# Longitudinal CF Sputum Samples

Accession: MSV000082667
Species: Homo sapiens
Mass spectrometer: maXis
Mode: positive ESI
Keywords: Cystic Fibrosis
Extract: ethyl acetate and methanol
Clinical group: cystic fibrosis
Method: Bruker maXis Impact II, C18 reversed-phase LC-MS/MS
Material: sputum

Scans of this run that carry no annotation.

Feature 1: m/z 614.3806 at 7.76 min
| m/z | rel. int. |
|---|---|
| 126.0553 | 17 |
| 138.0547 | 78 |
| 144.0662 | 13 |
| 168.0657 | 32 |
| 186.0744 | 24 |
| 204.0874 | 57 |
| 256.2663 | 8 |
| 264.2675 | 100 |
| 265.2690 | 8 |
| 282.2775 | 11 |
| 366.1349 | 11 |
| 502.4941 | 30 |
| 520.5077 | 41 |
| 521.5065 | 31 |

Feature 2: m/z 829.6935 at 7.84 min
| m/z | rel. int. |
|---|---|
| 182.0828 | 2 |
| 184.0727 | 100 |
| 185.0790 | 11 |
| 187.1432 | 2 |
| 204.0853 | 3 |
| 330.2839 | 2 |
| 537.5493 | 3 |
| 715.3727 | 3 |
| 741.4624 | 2 |
| 743.4907 | 2 |
| 774.5487 | 2 |
| 826.6623 | 3 |
| 827.6679 | 3 |
| 829.7022 | 2 |

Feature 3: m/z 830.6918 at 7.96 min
| m/z | rel. int. |
|---|---|
| 131.0719 | 4 |
| 184.0740 | 100 |
| 185.0774 | 14 |
| 203.1807 | 5 |
| 361.2770 | 16 |
| 387.2875 | 6 |
| 575.5109 | 4 |
| 673.0497 | 5 |
| 747.5024 | 5 |
| 774.5851 | 4 |
| 793.6840 | 4 |
| 796.5285 | 4 |
| 802.6089 | 4 |
| 828.6887 | 13 |

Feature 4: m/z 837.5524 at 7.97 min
| m/z | rel. int. |
|---|---|
| 123.0426 | 10 |
| 184.0728 | 100 |
| 389.3011 | 13 |
| 575.5031 | 9 |
| 577.5212 | 22 |
| 578.5067 | 11 |
| 632.5621 | 10 |
| 651.5198 | 20 |
| 652.5316 | 16 |
| 653.5478 | 14 |
| 653.5978 | 12 |
| 655.5573 | 10 |
| 782.5873 | 10 |
| 835.6678 | 18 |

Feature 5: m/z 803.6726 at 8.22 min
| m/z | rel. int. |
|---|---|
| 104.1172 | 3 |
| 184.0730 | 100 |
| 185.0767 | 13 |
| 204.0985 | 3 |
| 361.2753 | 4 |
| 385.2744 | 3 |
| 387.2834 | 4 |
| 418.3067 | 3 |
| 605.5499 | 5 |
| 619.5728 | 4 |
| 623.5087 | 2 |
| 747.4984 | 3 |
| 800.6557 | 10 |
| 801.6562 | 3 |

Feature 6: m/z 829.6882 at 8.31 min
| m/z | rel. int. |
|---|---|
| 125.0005 | 3 |
| 164.0087 | 3 |
| 184.0734 | 100 |
| 184.1140 | 5 |
| 185.0763 | 11 |
| 472.3486 | 2 |
| 650.5790 | 3 |
| 826.6600 | 5 |

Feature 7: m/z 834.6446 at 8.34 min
| m/z | rel. int. |
|---|---|
| 109.1016 | 12 |
| 184.0725 | 100 |
| 185.0742 | 15 |
| 186.0784 | 14 |
| 313.2667 | 9 |
| 361.2695 | 27 |
| 575.5027 | 8 |
| 577.5170 | 11 |
| 650.5817 | 12 |
| 651.5428 | 13 |
| 652.5363 | 7 |
| 774.5707 | 11 |
| 775.5779 | 11 |
| 776.5931 | 11 |

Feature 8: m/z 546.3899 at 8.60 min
| m/z | rel. int. |
|---|---|
| 119.0857 | 8 |
| 155.0166 | 10 |
| 374.3762 | 100 |
| 375.3832 | 11 |
| 389.2792 | 8 |
| 392.3880 | 49 |
| 393.3841 | 9 |
| 394.3940 | 8 |
| 425.8112 | 9 |
| 466.1777 | 7 |
| 472.3600 | 11 |
| 528.3667 | 12 |
| 543.3716 | 7 |
| 546.3900 | 27 |

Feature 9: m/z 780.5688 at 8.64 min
| m/z | rel. int. |
|---|---|
| 146.9838 | 7 |
| 184.0730 | 100 |
| 185.0768 | 5 |
| 339.2836 | 4 |
| 361.2709 | 12 |
| 362.2783 | 11 |
| 387.2874 | 19 |
| 389.3041 | 7 |
| 575.5061 | 4 |
| 577.5097 | 5 |
| 599.4954 | 7 |
| 641.5823 | 5 |
| 721.4704 | 6 |
| 723.4896 | 13 |

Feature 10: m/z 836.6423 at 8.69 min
| m/z | rel. int. |
|---|---|
| 184.0730 | 100 |
| 185.0766 | 10 |
| 361.2692 | 11 |
| 362.2726 | 6 |
| 389.3023 | 12 |
| 575.4978 | 13 |
| 651.5219 | 6 |
| 651.5930 | 9 |
| 652.5928 | 10 |
| 653.5368 | 7 |
| 774.5653 | 14 |
| 776.6019 | 7 |
| 777.5392 | 11 |
| 834.6537 | 12 |

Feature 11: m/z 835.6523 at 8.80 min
| m/z | rel. int. |
|---|---|
| 184.0732 | 100 |
| 185.0717 | 14 |
| 207.9984 | 12 |
| 361.2732 | 20 |
| 362.2718 | 8 |
| 650.5853 | 12 |
| 652.5336 | 7 |
| 652.6038 | 11 |
| 653.5426 | 8 |
| 696.6418 | 6 |
| 697.6475 | 7 |
| 774.5759 | 10 |
| 832.5904 | 7 |
| 833.5967 | 10 |

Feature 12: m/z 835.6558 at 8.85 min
| m/z | rel. int. |
|---|---|
| 184.0732 | 100 |
| 185.0759 | 10 |
| 207.9922 | 14 |
| 361.2685 | 20 |
| 363.2856 | 17 |
| 650.5821 | 11 |
| 651.5387 | 10 |
| 652.5945 | 18 |
| 653.5491 | 15 |
| 774.5692 | 11 |
| 776.5899 | 24 |
| 777.5167 | 11 |
| 833.6296 | 13 |
| 835.6566 | 12 |

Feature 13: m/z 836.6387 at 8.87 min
| m/z | rel. int. |
|---|---|
| 146.9816 | 18 |
| 184.0739 | 100 |
| 185.0766 | 7 |
| 339.2919 | 7 |
| 650.5957 | 8 |
| 652.5249 | 7 |
| 653.5522 | 12 |
| 654.5443 | 10 |
| 655.5604 | 8 |
| 776.6207 | 7 |
| 777.5380 | 7 |
| 832.6279 | 7 |
| 834.5961 | 6 |
| 834.6489 | 12 |

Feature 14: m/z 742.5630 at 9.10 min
| m/z | rel. int. |
|---|---|
| 184.0730 | 100 |
| 185.0736 | 5 |
| 601.5151 | 15 |
| 602.5235 | 5 |
| 603.5320 | 24 |
| 604.5385 | 8 |
| 605.5520 | 10 |
| 683.5000 | 3 |
| 740.5630 | 3 |
| 742.5680 | 13 |

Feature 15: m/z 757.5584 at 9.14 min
| m/z | rel. int. |
|---|---|
| 184.0730 | 100 |
| 185.0770 | 3 |
| 337.2743 | 3 |
| 339.2861 | 3 |
| 362.2740 | 3 |
| 613.5542 | 7 |
| 614.5577 | 3 |
| 615.5723 | 2 |
| 754.5715 | 2 |
| 757.5543 | 5 |

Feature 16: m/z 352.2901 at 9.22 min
| m/z | rel. int. |
|---|---|
| 104.1091 | 3 |
| 116.1097 | 5 |
| 125.0024 | 11 |
| 152.1434 | 4 |
| 184.0725 | 100 |
| 185.0794 | 13 |
| 209.0737 | 3 |
| 224.1003 | 3 |
| 236.2308 | 4 |
| 256.2686 | 9 |
| 258.2659 | 4 |
| 264.2676 | 62 |
| 265.2665 | 15 |
| 318.8179 | 3 |

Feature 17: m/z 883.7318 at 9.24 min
| m/z | rel. int. |
|---|---|
| 184.0729 | 100 |
| 185.0792 | 9 |
| 186.0783 | 7 |
| 305.9791 | 5 |
| 603.5220 | 6 |
| 604.5153 | 3 |
| 605.5332 | 5 |
| 628.5767 | 3 |
| 667.4892 | 4 |
| 738.6692 | 3 |
| 879.6846 | 6 |
| 880.6990 | 10 |
| 880.8350 | 3 |
| 881.7095 | 11 |

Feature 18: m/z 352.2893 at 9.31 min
| m/z | rel. int. |
|---|---|
| 86.0995 | 5 |
| 104.1122 | 4 |
| 125.0012 | 13 |
| 184.0740 | 100 |
| 185.0764 | 8 |
| 186.0772 | 5 |
| 187.0830 | 4 |
| 223.1083 | 5 |
| 237.1098 | 4 |
| 256.2563 | 5 |
| 262.2452 | 4 |
| 264.2690 | 74 |
| 265.2723 | 21 |
| 267.1467 | 4 |

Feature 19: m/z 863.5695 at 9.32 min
| m/z | rel. int. |
|---|---|
| 149.0957 | 9 |
| 184.0725 | 100 |
| 184.1157 | 8 |
| 191.1771 | 8 |
| 203.0941 | 11 |
| 335.0784 | 13 |
| 484.1118 | 8 |
| 601.5165 | 14 |
| 603.5265 | 34 |
| 667.5029 | 10 |
| 668.4899 | 8 |
| 802.5320 | 15 |
| 803.5894 | 8 |
| 861.5964 | 9 |

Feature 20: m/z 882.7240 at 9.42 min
| m/z | rel. int. |
|---|---|
| 116.0732 | 3 |
| 184.0740 | 100 |
| 185.0757 | 7 |
| 186.0765 | 6 |
| 233.0766 | 3 |
| 283.0230 | 5 |
| 301.0352 | 3 |
| 511.3497 | 2 |
| 631.4465 | 3 |
| 820.6489 | 2 |
| 878.6906 | 5 |
| 879.7141 | 11 |
| 880.7064 | 14 |
| 882.7215 | 5 |

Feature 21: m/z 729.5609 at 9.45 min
| m/z | rel. int. |
|---|---|
| 184.0725 | 74 |
| 307.2993 | 10 |
| 337.2727 | 100 |
| 338.2739 | 31 |
| 339.2881 | 64 |
| 340.2939 | 16 |
| 392.2911 | 20 |
| 542.4904 | 15 |
| 543.4929 | 18 |
| 587.5342 | 17 |
| 589.5513 | 16 |
| 666.4790 | 16 |
| 667.4836 | 18 |
| 726.5598 | 14 |

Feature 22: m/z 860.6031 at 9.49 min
| m/z | rel. int. |
|---|---|
| 146.9825 | 8 |
| 147.1161 | 4 |
| 159.1028 | 4 |
| 184.0735 | 100 |
| 185.0754 | 16 |
| 186.0827 | 6 |
| 387.2950 | 3 |
| 603.5388 | 5 |
| 746.6015 | 3 |
| 827.5370 | 3 |
| 856.7137 | 9 |
| 857.7294 | 14 |
| 858.6000 | 4 |
| 858.7311 | 7 |

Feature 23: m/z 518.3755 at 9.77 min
| m/z | rel. int. |
|---|---|
| 94.9551 | 4 |
| 184.0736 | 4 |
| 249.0815 | 6 |
| 256.1050 | 7 |
| 305.1252 | 23 |
| 306.1335 | 7 |
| 307.1427 | 6 |
| 361.1926 | 100 |
| 362.1907 | 14 |
| 363.1992 | 9 |
| 417.2574 | 40 |
| 418.2526 | 8 |
| 419.2699 | 5 |
| 473.3183 | 15 |

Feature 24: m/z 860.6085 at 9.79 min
| m/z | rel. int. |
|---|---|
| 134.0826 | 5 |
| 184.0728 | 100 |
| 185.0755 | 24 |
| 186.0768 | 7 |
| 262.2527 | 23 |
| 263.2542 | 5 |
| 500.4845 | 12 |
| 518.4874 | 27 |
| 519.4951 | 7 |
| 675.5297 | 6 |
| 842.6072 | 6 |
| 856.7157 | 11 |
| 858.6182 | 7 |
| 858.7291 | 8 |

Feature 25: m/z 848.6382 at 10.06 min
| m/z | rel. int. |
|---|---|
| 146.9872 | 4 |
| 184.0734 | 100 |
| 250.2530 | 17 |
| 488.4828 | 7 |
| 506.4969 | 23 |
| 507.4948 | 16 |
| 508.4953 | 5 |
| 787.5665 | 7 |
| 788.5640 | 4 |
| 789.5740 | 4 |
| 830.5849 | 5 |
| 831.5966 | 4 |
| 846.6351 | 7 |
| 848.6492 | 12 |

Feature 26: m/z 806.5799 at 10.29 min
| m/z | rel. int. |
|---|---|
| 146.9817 | 11 |
| 184.0728 | 100 |
| 337.2767 | 5 |
| 361.2747 | 6 |
| 603.5275 | 7 |
| 605.5499 | 5 |
| 621.4901 | 7 |
| 625.5099 | 13 |
| 626.5205 | 8 |
| 746.4766 | 4 |
| 749.5105 | 18 |
| 750.5132 | 6 |
| 751.5239 | 13 |
| 804.5508 | 8 |

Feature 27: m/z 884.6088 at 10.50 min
| m/z | rel. int. |
|---|---|
| 184.0706 | 24 |
| 184.1321 | 6 |
| 185.0822 | 4 |
| 186.0716 | 5 |
| 290.1571 | 7 |
| 314.1568 | 5 |
| 821.6313 | 4 |
| 825.5378 | 4 |
| 826.5521 | 6 |
| 881.7249 | 8 |
| 882.7123 | 10 |
| 884.6002 | 100 |

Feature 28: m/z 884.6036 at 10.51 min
| m/z | rel. int. |
|---|---|
| 184.0706 | 9 |
| 184.2026 | 2 |
| 283.0278 | 2 |
| 361.2709 | 2 |
| 434.2949 | 4 |
| 634.5077 | 2 |
| 700.5256 | 2 |
| 701.5499 | 2 |
| 884.6037 | 100 |

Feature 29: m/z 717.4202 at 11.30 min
| m/z | rel. int. |
|---|---|
| 165.1316 | 2 |
| 184.0733 | 100 |
| 185.0753 | 2 |
| 193.1592 | 2 |
| 246.2338 | 3 |
| 338.2722 | 3 |
| 441.2143 | 3 |
| 497.2796 | 24 |
| 498.2768 | 10 |
| 499.2826 | 4 |
| 577.5215 | 11 |
| 578.5215 | 3 |
| 579.5190 | 2 |
| 717.4190 | 11 |

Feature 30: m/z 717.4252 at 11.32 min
| m/z | rel. int. |
|---|---|
| 122.0699 | 2 |
| 184.0730 | 100 |
| 243.1376 | 2 |
| 283.2607 | 3 |
| 337.2783 | 3 |
| 339.3075 | 3 |
| 411.1839 | 2 |
| 497.2807 | 22 |
| 498.2845 | 10 |
| 577.5166 | 5 |
| 578.5203 | 6 |
| 717.4312 | 5 |
